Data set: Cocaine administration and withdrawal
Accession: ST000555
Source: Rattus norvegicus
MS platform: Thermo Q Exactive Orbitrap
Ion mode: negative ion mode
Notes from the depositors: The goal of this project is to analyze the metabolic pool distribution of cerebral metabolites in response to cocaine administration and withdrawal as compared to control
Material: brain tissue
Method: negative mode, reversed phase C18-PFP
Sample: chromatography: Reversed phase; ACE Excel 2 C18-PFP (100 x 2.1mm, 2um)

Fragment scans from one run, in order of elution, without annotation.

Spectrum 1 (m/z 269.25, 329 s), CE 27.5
134.05;1 240.83;2 251.16;40 252.33;8 269.22;100

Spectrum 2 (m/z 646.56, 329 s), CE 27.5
237.21;6 263.20;22 264.27;3 347.39;12 363.83;3 364.50;33 365.39;53 366.37;13 390.44;100 391.46;24 392.48;9 406.48;17 407.38;4 598.64;15 599.64;6 614.62;32 616.07;36 616.71;68 617.78;29 627.56;20 628.59;15 629.55;7

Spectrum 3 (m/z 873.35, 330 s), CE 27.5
407.25;3 726.63;100 741.60;62 752.65;14 796.58;3 797.62;2 810.55;2 811.56;8

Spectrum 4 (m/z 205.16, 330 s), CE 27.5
189.15;4 190.12;1 205.09;100

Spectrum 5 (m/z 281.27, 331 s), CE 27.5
193.16;3 207.05;2 224.28;3 236.16;3 262.66;14 263.34;100 264.25;36 281.27;41

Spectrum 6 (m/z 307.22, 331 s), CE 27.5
197.02;2 271.31;4 287.16;4 289.26;100 290.40;17

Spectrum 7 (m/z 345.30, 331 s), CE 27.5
313.33;100 314.30;12 327.24;3 331.24;3

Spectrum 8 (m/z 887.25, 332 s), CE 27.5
450.43;6 568.26;7 726.54;7 738.54;75 739.59;32 755.71;13 764.58;50 765.67;100 766.66;13 808.58;9 809.43;17 812.03;6 814.10;9 815.62;8 823.65;85 824.71;58 825.86;25 826.62;60 827.46;26 834.38;7 835.68;14 836.78;15

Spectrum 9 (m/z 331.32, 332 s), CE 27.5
313.29;100 314.31;21 331.29;5

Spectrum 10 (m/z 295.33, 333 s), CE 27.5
124.98;6 139.17;6 181.20;11 195.32;6 197.12;4 216.11;8 222.24;13 225.60;8 237.18;18 238.92;5 250.71;6 251.55;10 252.99;4 266.37;8 275.26;4 276.27;4 277.21;100 278.37;10 279.23;14 282.25;8 291.23;4 295.15;67

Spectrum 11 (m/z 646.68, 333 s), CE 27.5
237.21;6 263.19;17 264.27;3 347.46;10 364.43;34 365.40;56 366.35;14 367.52;4 390.43;100 391.46;23 392.54;8 406.47;18 407.47;5 598.62;15 599.69;6 614.64;31 615.96;22 616.67;75 617.67;30 627.55;19 628.57;12 629.80;5

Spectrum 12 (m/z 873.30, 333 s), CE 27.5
726.71;100 741.60;81 752.61;12 796.69;3 797.75;3 810.63;2 811.69;8 812.48;2

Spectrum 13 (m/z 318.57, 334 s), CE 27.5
297.46;7 298.43;100 299.39;26 318.46;8

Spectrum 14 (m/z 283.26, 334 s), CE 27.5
136.14;3 162.86;3 165.14;2 222.32;4 225.63;2 227.11;4 254.01;2 255.27;3 264.14;6 265.20;91 266.40;22 283.22;100

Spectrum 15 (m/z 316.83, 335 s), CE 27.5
285.37;6 296.52;12 297.53;100 298.53;8

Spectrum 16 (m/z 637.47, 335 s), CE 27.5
265.15;3 316.34;5 317.49;99 318.60;100 335.40;2 352.25;3 369.46;3 375.99;10 377.11;2 378.46;5 379.45;4 417.48;16 418.41;19 419.33;3 505.33;61 579.61;3 580.59;6 588.60;7 604.88;4 605.66;7 618.57;8 619.61;2

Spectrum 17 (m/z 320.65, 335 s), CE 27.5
277.53;5 298.61;8 299.55;100 300.52;2

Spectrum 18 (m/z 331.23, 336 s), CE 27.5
313.30;100 314.25;23 331.29;5

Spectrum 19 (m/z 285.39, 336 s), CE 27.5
224.98;11 266.30;100 267.47;36

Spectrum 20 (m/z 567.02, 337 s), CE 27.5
283.32;10 294.51;18 295.15;21 311.33;11 424.77;11 481.35;29 506.15;11 510.55;15 521.71;21 522.73;100 523.74;37 524.62;35 533.32;10 535.47;20 537.61;17 538.52;22 547.55;52 548.56;23 549.54;46 550.49;52 552.39;12 565.37;24

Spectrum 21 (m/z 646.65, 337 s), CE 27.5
237.19;7 261.25;3 263.24;22 347.29;12 364.43;36 365.41;53 366.45;12 367.40;5 390.49;100 391.49;25 392.48;8 406.40;23 407.57;5 598.69;17 599.77;5 614.61;32 615.54;14 616.65;82 617.70;40 627.66;17 628.68;13 629.57;7

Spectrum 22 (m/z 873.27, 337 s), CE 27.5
726.72;88 741.63;100 752.02;4 752.67;11 796.61;3 797.75;3 810.66;2 811.66;11 812.52;3

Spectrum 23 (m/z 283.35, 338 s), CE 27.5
253.10;2 255.00;8 265.24;69 266.21;11 283.37;100

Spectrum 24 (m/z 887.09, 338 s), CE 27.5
450.32;9 588.93;7 738.63;91 739.59;41 740.60;9 764.64;42 765.62;68 766.67;25 808.46;14 809.63;10 810.87;7 823.49;100 824.63;99 825.63;39 826.55;79 827.63;32 828.48;7 835.58;16 836.61;7 863.67;7 868.64;7 870.17;11

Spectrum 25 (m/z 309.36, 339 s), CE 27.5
98.30;3 110.87;5 158.25;3 168.13;3 183.29;2 196.19;4 219.35;3 223.97;6 235.31;11 249.31;7 251.24;7 265.32;3 276.43;5 281.31;16 291.32;100 292.39;20 309.38;35

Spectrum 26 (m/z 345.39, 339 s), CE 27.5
313.31;100 314.30;15 331.29;4

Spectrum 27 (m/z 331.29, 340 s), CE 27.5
313.33;100 314.31;16 331.31;3

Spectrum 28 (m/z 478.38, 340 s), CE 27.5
281.27;100 282.35;5

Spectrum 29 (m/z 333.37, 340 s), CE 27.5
314.31;100 315.30;16 316.36;2

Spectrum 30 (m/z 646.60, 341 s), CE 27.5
237.20;8 263.20;18 347.39;12 364.35;36 365.34;50 366.40;12 367.38;5 390.44;100 391.46;24 392.50;9 393.41;4 406.40;21 407.48;4 598.72;15 599.72;8 614.70;32 615.79;15 616.69;71 617.76;32 627.65;21 628.63;15 629.71;6

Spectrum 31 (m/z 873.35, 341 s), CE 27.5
726.63;100 737.44;2 741.71;80 752.63;12 796.37;2 797.72;2 810.74;3 811.69;9 812.64;3

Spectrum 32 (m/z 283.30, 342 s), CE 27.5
82.80;4 105.88;5 138.97;4 199.18;12 210.99;18 221.08;8 223.30;10 225.95;3 226.90;8 238.68;3 239.29;27 241.01;3 250.23;14 251.28;5 252.18;5 253.13;7 263.60;8 264.35;16 265.24;59 266.21;12 281.01;4 283.28;100

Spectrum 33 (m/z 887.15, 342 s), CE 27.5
737.45;8 738.64;97 739.66;42 740.45;7 755.76;5 764.56;44 765.55;100 766.63;30 808.40;10 809.66;10 810.78;8 823.58;51 824.70;94 825.81;35 826.62;85 827.65;21 834.84;5 835.67;19 836.71;11 850.58;6 851.73;8 871.65;10

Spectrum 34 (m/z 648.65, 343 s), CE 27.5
263.27;21 264.29;14 347.28;7 348.38;8 364.56;37 365.41;56 366.40;43 367.45;13 390.42;72 391.47;73 392.45;21 393.41;7 406.41;13 407.43;13 599.66;17 600.76;6 614.82;14 615.75;38 616.67;37 617.69;100 618.75;28 629.65;19

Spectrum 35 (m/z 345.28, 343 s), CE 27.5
313.33;100 314.30;19 331.32;5

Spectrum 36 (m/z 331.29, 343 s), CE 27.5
313.33;100 314.26;21 331.29;5

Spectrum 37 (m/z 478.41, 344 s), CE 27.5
281.25;100 282.32;13

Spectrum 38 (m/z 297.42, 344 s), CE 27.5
155.10;6 170.25;5 183.05;56 184.13;6 188.24;4 197.08;4 198.12;3 199.16;4 211.18;4 225.36;10 226.12;6 240.18;3 253.38;22 255.27;7 269.51;6 278.31;5 279.28;100 280.30;19 281.13;22 282.29;12 294.25;9 297.29;47

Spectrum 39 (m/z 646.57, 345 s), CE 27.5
237.17;6 263.31;18 264.31;3 347.31;13 364.35;32 365.39;57 366.43;12 367.42;3 390.41;100 391.44;23 392.46;12 406.38;24 407.45;4 598.65;14 599.70;5 614.65;34 615.64;14 616.69;82 617.68;33 627.63;15 628.63;11 629.69;3

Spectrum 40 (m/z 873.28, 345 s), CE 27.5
726.60;61 741.73;100 752.68;9 753.45;2 797.80;3 810.58;3 811.72;8

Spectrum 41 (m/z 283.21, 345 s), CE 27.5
82.93;8 109.04;5 135.08;9 146.00;4 155.14;6 158.92;10 161.16;7 163.13;6 173.11;5 174.08;42 179.08;4 185.19;7 187.14;21 189.01;7 199.20;25 214.15;6 255.23;5 263.22;10 265.19;100 266.22;15 281.27;4 283.29;8

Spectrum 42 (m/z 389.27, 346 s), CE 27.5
271.35;4 297.20;100 315.17;85

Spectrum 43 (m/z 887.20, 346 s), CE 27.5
450.45;7 738.63;82 739.59;35 751.00;10 755.64;6 764.67;44 765.56;100 766.57;22 797.65;6 808.54;12 809.63;12 823.11;22 823.82;65 824.68;73 825.74;17 826.71;65 827.66;21 828.50;7 835.70;6 836.71;8 850.68;7 853.85;8

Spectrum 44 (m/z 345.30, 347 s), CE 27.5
313.28;100 314.38;19 331.25;5

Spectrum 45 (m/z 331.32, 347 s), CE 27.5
313.34;100 314.30;14 331.27;3

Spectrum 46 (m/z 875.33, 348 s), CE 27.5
726.62;100 727.72;40 741.71;24 742.77;15 743.75;5 752.66;12 753.69;8 797.64;2 798.60;2 811.64;5 812.79;3

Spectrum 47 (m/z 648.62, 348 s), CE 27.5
237.26;8 263.22;26 264.26;7 347.38;12 364.43;39 365.48;79 366.42;31 367.40;11 390.45;100 391.38;45 392.45;15 406.41;20 407.46;10 598.71;13 599.65;11 614.61;27 615.65;25 616.65;86 617.63;66 618.69;14 628.55;7 629.58;8

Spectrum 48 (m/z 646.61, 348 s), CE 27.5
237.29;8 263.17;23 264.31;4 347.44;14 364.39;36 365.38;60 366.44;14 367.53;5 390.40;100 391.47;25 392.53;6 406.44;20 407.43;4 598.64;17 599.71;8 614.63;33 615.81;25 616.65;80 617.65;35 627.55;14 628.65;10 629.65;5

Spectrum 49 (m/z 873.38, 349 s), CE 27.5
726.64;100 741.65;49 752.70;13 796.59;3 811.77;6

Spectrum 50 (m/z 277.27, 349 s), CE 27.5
179.13;5 205.10;3 233.19;100 234.28;4 257.35;3 259.16;30 260.29;2 275.20;2

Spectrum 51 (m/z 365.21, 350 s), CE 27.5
273.14;100 291.22;44 331.22;4

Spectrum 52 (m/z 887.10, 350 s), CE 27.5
538.30;7 610.40;9 738.05;23 738.67;86 739.59;29 755.62;6 764.04;15 764.94;53 765.73;71 766.57;8 809.92;11 814.43;6 823.52;100 824.55;91 825.65;22 826.61;68 827.57;25 835.76;12 836.68;22 839.77;9 866.89;9 870.77;8

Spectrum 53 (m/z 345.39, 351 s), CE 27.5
313.35;100 314.34;15 331.27;4

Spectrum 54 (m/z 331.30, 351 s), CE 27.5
313.29;100 314.26;25 331.34;4

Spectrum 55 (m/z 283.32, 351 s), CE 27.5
162.99;2 167.13;4 211.14;6 223.92;2 224.96;4 237.03;3 238.71;6 239.71;5 250.86;12 256.31;3 265.08;98 266.31;26 267.07;3 283.24;100

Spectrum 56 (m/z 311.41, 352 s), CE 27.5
138.88;3 181.29;3 183.02;38 183.88;12 202.38;3 240.08;4 266.26;4 267.32;4 268.24;3 278.17;4 279.18;3 290.98;2 293.30;100 294.44;16 311.20;38

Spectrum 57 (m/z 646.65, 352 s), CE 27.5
237.27;7 263.24;21 264.27;3 347.40;12 364.44;34 365.45;51 366.46;13 367.50;5 390.46;100 391.49;24 392.42;8 406.41;21 407.46;5 598.69;14 599.76;6 614.62;31 615.61;15 616.72;77 617.68;32 627.72;15 628.68;10 629.67;5

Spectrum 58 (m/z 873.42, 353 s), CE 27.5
726.65;100 741.62;40 751.98;2 752.67;12 796.42;2 811.77;7

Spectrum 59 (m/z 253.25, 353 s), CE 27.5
207.13;1 209.06;2 217.22;3 235.26;17 236.19;3 253.19;100

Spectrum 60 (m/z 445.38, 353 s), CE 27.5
191.01;10 295.18;4 313.26;100 314.32;19 331.26;4 415.35;32 416.39;9 427.38;11 428.39;5
